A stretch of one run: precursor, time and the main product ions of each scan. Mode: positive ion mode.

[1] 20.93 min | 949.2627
220.9869|6, 604.8260|6, 666.5169|6, 683.2607|13, 755.6740|7,
756.7931|10, 770.9327|6, 805.8668|6, 806.6208|5, 808.5110|53,
809.6446|37, 810.6396|8, 812.5396|6, 823.4000|4, 831.6806|35,
832.6808|34, 833.5908|12, 845.0306|31, 859.1999|6, 863.6002|11,
864.5287|6, 867.5239|5, 888.5873|20, 889.6055|12, 890.6045|15,
891.5429|18, 892.4705|7, 893.5493|10, 896.5911|5, 897.6748|6,
912.6138|11, 913.5275|9, 930.4556|6, 931.5783|23, 932.5273|22,
933.1631|100

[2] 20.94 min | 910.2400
147.0657|7, 149.0451|13, 207.0325|11, 208.0321|3, 221.0843|3,
223.0635|24, 224.0644|5, 225.0441|16, 226.0442|4, 266.9991|33,
267.9992|10, 268.9958|9, 281.0513|57, 282.0519|17, 283.0485|19,
285.0098|30, 286.0100|10, 287.0070|9, 297.0816|2, 299.0616|24,
300.0631|9, 301.0588|8, 341.0177|48, 342.0183|23, 343.0157|25,
355.0703|100, 356.0705|46, 357.0679|58, 359.0287|22, 360.0288|10,
361.0257|11, 371.1003|3, 372.1018|3, 429.0884|7, 430.0897|5,
431.0873|7

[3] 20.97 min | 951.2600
289.0056|10, 626.6184|15, 651.4936|78, 684.5368|13, 755.7590|12,
756.6629|13, 790.5407|8, 804.5296|15, 808.5796|99, 809.8752|17,
810.7589|9, 817.4658|10, 831.5619|17, 832.4330|11, 833.7078|17,
834.6196|35, 835.6805|45, 844.9287|15, 846.0077|8, 847.1153|44,
860.9434|25, 865.5519|26, 866.5887|75, 891.4687|25, 892.5637|48,
893.7582|40, 895.5389|8, 900.5176|17, 901.4814|9, 905.4656|9,
910.3386|11, 914.2459|11, 916.2591|16, 932.9410|22, 933.8100|28,
935.0555|100

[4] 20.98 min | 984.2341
684.7565|3, 757.0217|3, 771.1044|8, 787.0099|16, 808.6440|3,
840.7883|3, 845.0154|16, 846.7747|3, 859.0530|8, 861.1510|7,
865.5544|3, 866.5316|11, 867.5045|6, 868.6016|8, 876.0044|4,
877.1171|41, 898.6693|4, 899.4685|2, 923.5831|3, 924.4723|4,
925.6260|8, 926.6022|8, 933.0687|47, 938.7191|3, 947.6454|4,
949.0592|100, 965.8676|3, 966.7521|6, 967.8550|3

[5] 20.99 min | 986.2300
759.1335|4, 772.9896|22, 786.9911|5, 787.8314|3, 789.0497|15,
797.7103|2, 798.7475|2, 808.6465|2, 845.8098|4, 847.0480|16,
861.3215|4, 862.9514|8, 865.6897|3, 866.5613|2, 867.5524|2,
868.6196|10, 869.6352|4, 870.5178|6, 877.3085|4, 878.1937|9,
879.0753|42, 879.7430|3, 925.9116|3, 926.6945|5, 927.4766|5,
928.5839|5, 933.6485|2, 934.5695|8, 935.2697|50, 940.1729|2,
950.4753|32, 951.1639|100, 967.8513|4, 968.6668|7, 969.7126|3

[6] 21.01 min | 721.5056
184.1282|13, 185.0693|14, 245.9309|7, 283.1447|11, 417.6788|10,
433.5168|16, 451.1124|7, 464.4176|7, 469.2194|14, 480.2479|7,
493.3437|8, 495.8195|11, 507.2360|9, 521.3403|12, 545.0593|9,
575.6014|10, 583.1798|10, 597.7438|40, 601.2993|8, 609.5137|13,
636.5513|21, 637.7927|13, 645.5448|7, 655.3234|23, 661.0433|28,
661.9903|19, 663.3815|100, 664.7121|10, 676.6901|7, 685.5822|42,
701.1328|9, 702.6579|13, 703.6451|36, 704.5772|18, 705.4319|6,
713.3484|16

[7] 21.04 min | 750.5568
184.0734|100, 185.0770|21, 186.0783|7, 388.3926|2, 496.2432|4,
551.3243|3

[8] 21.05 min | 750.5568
184.0329|100, 185.0639|17, 186.0699|9, 387.3951|3, 508.5314|2,
625.6582|4, 626.6383|20, 663.4235|53, 664.5865|9, 675.4624|2,
692.2574|3, 693.1878|3, 702.8447|2, 704.8083|2, 712.9704|2,
715.5977|4, 718.3499|3, 720.7677|2, 731.7012|3, 732.6918|5,
733.5587|4, 742.3401|4

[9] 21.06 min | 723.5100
598.5778|5, 599.5440|10, 607.3333|6, 608.5121|6, 663.4059|54,
664.4122|100, 704.4438|3, 705.5286|17, 706.3970|14, 718.4681|2

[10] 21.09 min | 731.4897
184.0979|2, 663.3824|100

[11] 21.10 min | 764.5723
184.0374|23, 184.9937|7, 186.0175|7, 262.2681|7, 378.3448|8,
464.4163|4, 465.3525|6, 479.3205|12, 500.4647|13, 507.4476|4,
510.3701|8, 547.1486|6, 579.8682|5, 583.6110|5, 584.7722|5,
594.4477|4, 636.5324|4, 639.3908|10, 650.4917|7, 663.4442|100,
679.4166|5, 680.3279|4, 682.5966|5, 685.5327|6, 690.1540|8,
706.3323|18, 707.2198|4, 708.7534|15, 721.8821|5, 729.5374|9,
732.9477|6, 745.5819|8, 746.5312|36, 747.4657|51, 748.5322|18,
754.4160|14

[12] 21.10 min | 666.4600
145.8771|3, 185.9594|3, 283.2613|8, 309.2793|6, 325.0802|3,
331.7470|3, 440.2079|7, 441.2100|13, 442.2114|8, 495.2421|7,
496.2707|32, 497.2725|100, 498.2754|95, 521.3145|3, 543.6118|3,
552.3322|9, 553.3359|65, 554.3388|90, 601.4207|3, 609.4009|8,
610.4011|30, 663.8945|3

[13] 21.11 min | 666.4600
553.3504|7, 554.3237|10, 608.4314|3, 609.4464|29, 610.3572|100

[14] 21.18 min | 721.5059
185.1318|100, 186.1874|54, 366.4212|4, 373.3589|30, 537.4767|28,
606.5005|22, 632.3400|15, 663.5772|70, 685.7043|10, 702.4296|53

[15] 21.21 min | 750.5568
184.1168|69, 185.1531|12, 186.0671|10, 323.0604|10, 327.3816|7,
439.2155|12, 450.2698|12, 462.2728|9, 483.4561|27, 484.6796|11,
498.7854|6, 507.3179|7, 522.5816|6, 551.7415|5, 561.4503|35,
565.9372|9, 588.4369|10, 607.4827|10, 608.4036|12, 609.6021|17,
610.3062|6, 625.5648|40, 626.5984|33, 627.8032|9, 663.5207|71,
664.2654|18, 690.7027|33, 691.4366|100, 693.4969|18, 705.3864|17,
707.6391|16, 715.1014|24, 715.7115|18, 732.5268|15, 733.4640|12,
740.1321|8

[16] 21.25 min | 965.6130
146.9823|4, 181.0258|3, 305.9155|2, 313.1195|3, 369.1831|11,
419.2570|6, 551.3407|2, 557.2078|11, 579.3794|4, 607.4121|100,
613.2684|43, 652.5494|3, 669.3320|44, 811.9687|2, 851.4887|6,
907.5693|8, 965.6144|11

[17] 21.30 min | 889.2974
123.1104|3, 125.0005|3, 149.8549|4, 179.8516|3, 179.8595|3,
184.0733|100, 211.8666|3, 212.0678|3, 254.1770|4, 455.6566|4,
493.1515|3, 506.3592|15, 528.3434|20, 529.3488|14, 555.5912|3,
604.2701|13, 605.2655|8, 648.5742|5, 654.8218|4, 809.6234|3,
829.1867|4, 845.3709|3, 845.4657|3, 850.5490|5, 870.6255|7,
871.6176|4

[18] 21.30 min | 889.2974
184.0212|10, 464.4274|4, 506.3375|53, 507.3163|30, 508.3841|12,
528.4750|13, 529.3825|6, 581.3191|4, 582.3463|12, 583.2328|4,
602.4554|4, 603.3335|14, 604.3022|100, 605.2595|45, 670.7437|4,
685.6607|4, 738.7278|4, 743.5732|5, 766.6235|4, 768.7800|23,
769.7214|5, 799.5616|4, 803.6906|3, 804.5403|8, 829.6727|9,
830.7452|7, 831.8271|27, 834.7513|4, 850.6268|35, 851.6553|27,
852.6617|23, 853.6741|10, 860.6406|3, 870.7314|16, 871.8334|22,
882.7130|4

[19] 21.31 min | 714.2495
207.0024|6, 223.0378|2, 237.0488|100, 311.0648|14, 355.0046|8,
371.0665|12, 385.0627|6, 445.0385|6, 459.1151|5, 533.1014|4,
607.1572|3

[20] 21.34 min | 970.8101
182.0324|4, 313.1197|3, 314.1263|8, 369.1827|11, 370.1891|10,
482.5066|13, 558.2128|19, 614.2753|45, 614.5961|3, 615.2807|5,
669.6568|8, 670.3406|27, 670.6631|100, 671.3397|4, 671.6704|4

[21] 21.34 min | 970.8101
614.3411|9, 669.9733|31, 670.7040|100, 914.0355|5, 914.8480|21

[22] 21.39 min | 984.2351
115.9229|19, 116.9466|18, 130.8846|21, 141.9042|23, 146.9825|38,
255.2318|100, 256.2332|38, 264.0327|22, 283.2644|54, 342.8282|17,
442.9267|21, 488.5179|21, 547.9995|20, 564.5207|22, 632.3046|18,
942.1445|21

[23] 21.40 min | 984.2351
255.3123|7, 256.2358|6, 428.9718|3, 768.7058|16, 771.1775|23,
787.0427|45, 796.7035|3, 808.6139|3, 826.5969|5, 835.9258|4,
841.5716|3, 845.0960|5, 861.1678|6, 868.7054|6, 876.4448|26,
877.2049|100, 878.5745|4, 893.6001|10, 894.6105|15, 898.7080|9,
899.5684|4, 904.6620|4, 923.7339|4, 924.7864|6, 925.6630|10,
926.5894|18, 933.0092|8, 933.9708|3, 938.9332|6, 946.4996|3,
948.3319|5, 949.0149|11, 965.6585|13, 967.0458|38, 968.1345|13,
969.1265|3

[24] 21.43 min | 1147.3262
266.9770|3, 281.1618|11, 341.0702|15, 342.1431|2, 355.0746|24,
356.1173|8, 371.0933|7, 372.0331|4, 428.3893|2, 429.1190|32,
430.1619|17, 439.3320|3, 445.0693|7, 446.1089|6, 503.0060|10,
504.0970|8, 576.9202|3, 578.0548|5, 889.1970|3, 1095.2936|3,
1096.1719|2, 1110.3567|9, 1111.4939|34, 1112.2577|100, 1130.7797|3

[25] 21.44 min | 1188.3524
375.0508|19, 478.3416|78, 519.5212|14, 536.0827|13, 768.6422|24,
819.1459|57, 834.5287|27, 932.6622|38, 960.6378|29, 992.9692|72,
1026.3550|91, 1047.6565|22, 1054.8711|59, 1071.5527|33, 1100.2998|57,
1103.7070|30, 1144.7491|44, 1168.2291|100, 1170.9812|44

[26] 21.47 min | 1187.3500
742.1400|16, 817.2307|47, 936.9260|23, 965.4786|58, 1025.0713|30,
1058.1698|13, 1102.2054|50, 1127.8619|34, 1129.5231|39, 1133.6775|42,
1135.7537|47, 1171.2396|25, 1178.7120|100

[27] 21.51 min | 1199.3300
246.9343|5, 509.2639|10, 516.5760|4, 724.5477|19, 742.4535|20,
771.6503|4, 821.6517|8, 834.8693|11, 836.5286|28, 849.6947|12,
946.7806|14, 958.5730|8, 1040.5579|10, 1079.7914|24, 1081.8658|21,
1087.4774|14, 1088.2787|14, 1092.0496|32, 1109.3246|9, 1110.0950|14,
1120.1344|16, 1138.5658|26, 1139.2809|16, 1139.8828|7, 1140.6034|13,
1143.8513|100, 1148.1167|20, 1148.9675|9, 1154.0858|19, 1157.6456|7,
1161.2948|6, 1163.7072|5, 1181.0122|48, 1181.8740|30, 1183.3859|8

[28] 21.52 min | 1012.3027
147.0657|9, 149.0448|16, 207.0323|10, 207.0689|3, 221.0843|11,
223.0634|12, 225.0430|12, 237.0793|68, 239.0938|2, 266.9991|36,
281.0510|52, 285.0096|31, 299.0616|18, 311.0977|4, 324.9850|3,
326.9667|3, 341.0175|66, 344.9767|2, 355.0699|100, 359.0286|28,
371.0992|4, 400.9868|2, 415.0375|7, 429.0891|12

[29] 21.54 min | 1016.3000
147.0650|22, 148.8330|15, 149.0448|28, 160.0727|14, 161.1872|13,
223.0690|18, 237.0794|100, 238.0797|38, 239.0776|53, 266.9991|40,
268.0022|18, 281.0513|60, 282.0523|23, 283.0479|29, 285.0096|31,
287.0077|27, 305.0455|12, 321.9022|12, 341.0183|59, 342.0153|31,
343.0154|59, 355.0687|88, 356.0716|55, 357.0692|65, 358.0692|26,
359.0266|15, 361.0275|23, 462.8531|16, 743.5201|13, 776.2464|13,
783.6183|14, 957.5760|45, 958.5806|38

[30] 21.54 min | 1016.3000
267.0150|6, 268.9353|5, 281.0363|17, 282.0804|12, 283.0029|14,
341.0369|7, 342.0027|8, 343.0834|8, 355.0151|19, 356.0505|17,
357.0029|24, 358.0380|9, 359.0725|7, 371.0515|8, 372.1184|6,
373.0283|10, 429.0192|28, 430.1013|35, 431.0598|54, 432.0283|24,
433.0291|15, 446.1506|6, 447.0997|10, 448.1171|5, 503.0703|18,
504.0823|26, 505.0753|55, 506.0511|26, 507.0502|25, 951.1736|8,
957.6215|5, 965.2556|11, 966.5090|55, 967.1871|100, 980.1982|8,
981.1938|41

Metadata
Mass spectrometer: LTQ Velos ETD
Study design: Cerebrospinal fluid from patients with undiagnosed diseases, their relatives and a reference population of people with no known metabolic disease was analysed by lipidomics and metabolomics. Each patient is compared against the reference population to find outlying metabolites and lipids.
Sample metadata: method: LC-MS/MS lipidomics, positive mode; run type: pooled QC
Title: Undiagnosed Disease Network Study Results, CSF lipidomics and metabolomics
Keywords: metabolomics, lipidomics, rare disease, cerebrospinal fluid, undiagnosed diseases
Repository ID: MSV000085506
